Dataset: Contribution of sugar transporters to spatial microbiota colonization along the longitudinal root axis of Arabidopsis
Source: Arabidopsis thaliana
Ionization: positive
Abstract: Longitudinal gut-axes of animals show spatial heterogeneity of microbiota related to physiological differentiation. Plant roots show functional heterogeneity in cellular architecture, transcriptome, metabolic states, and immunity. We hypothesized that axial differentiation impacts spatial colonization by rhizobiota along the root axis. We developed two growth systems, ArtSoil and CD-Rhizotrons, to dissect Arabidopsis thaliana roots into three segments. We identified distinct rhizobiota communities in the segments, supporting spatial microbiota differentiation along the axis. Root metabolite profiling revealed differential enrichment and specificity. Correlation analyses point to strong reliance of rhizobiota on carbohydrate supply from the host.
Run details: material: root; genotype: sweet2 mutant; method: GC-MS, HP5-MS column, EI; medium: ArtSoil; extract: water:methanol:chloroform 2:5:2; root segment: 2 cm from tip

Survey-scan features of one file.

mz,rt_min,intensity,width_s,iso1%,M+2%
231.0,15.34,2.3e3,2,-,-
203.1,15.34,2.1e3,2,-,-
332.1,15.34,1.6e3,2,-,-
89.0,15.34,1.6e3,3,-,-
291.1,15.39,2.3e3,2,-,-
217.1,15.44,3.9e3,3,-,-
201.1,15.44,2.7e3,5,-,-
161.0,15.44,2.1e3,2,-,-
193.0,15.44,1.6e3,2,-,-
237.1,15.44,6.1e3,2,-,-
348.2,15.44,3.0e3,2,32,23
175.1,15.44,2.5e3,2,-,-
423.2,15.44,2.3e3,2,38,17
382.1,15.44,1.9e3,2,32,17
203.1,15.44,1.9e3,3,-,-
218.0,15.44,1.9e3,2,-,-
279.1,15.44,1.8e3,1,-,-
333.1,15.44,3.1e3,2,28,22
277.1,15.44,1.8e3,2,-,-
447.1,15.49,2.6e3,2,46,24
197.0,15.50,2.8e3,2,-,-
479.1,15.50,2.6e3,2,-,-
480.1,15.50,1.9e3,2,41,26
135.0,15.50,5.0e3,2,18,-
204.1,15.51,7.0e3,4,-,-
230.0,15.52,2.1e3,2,-,-
116.0,15.52,7.4e3,2,-,-
117.0,15.53,1.3e4,2,17,-
161.0,15.53,3.9e3,2,-,-
101.0,15.53,3.1e3,3,-,-
361.2,15.53,5.1e3,2,32,15
128.0,15.54,1.7e3,2,-,-
160.1,15.54,2.6e3,2,-,-
286.2,15.54,1.3e4,2,26,-
143.0,15.55,3.2e3,3,-,-
190.0,15.55,2.0e3,2,-,-
307.1,15.55,7.7e3,2,22,14
157.0,15.55,4.9e3,2,18,-
435.2,15.55,4.1e3,2,40,25
331.1,15.55,3.6e3,2,-,-
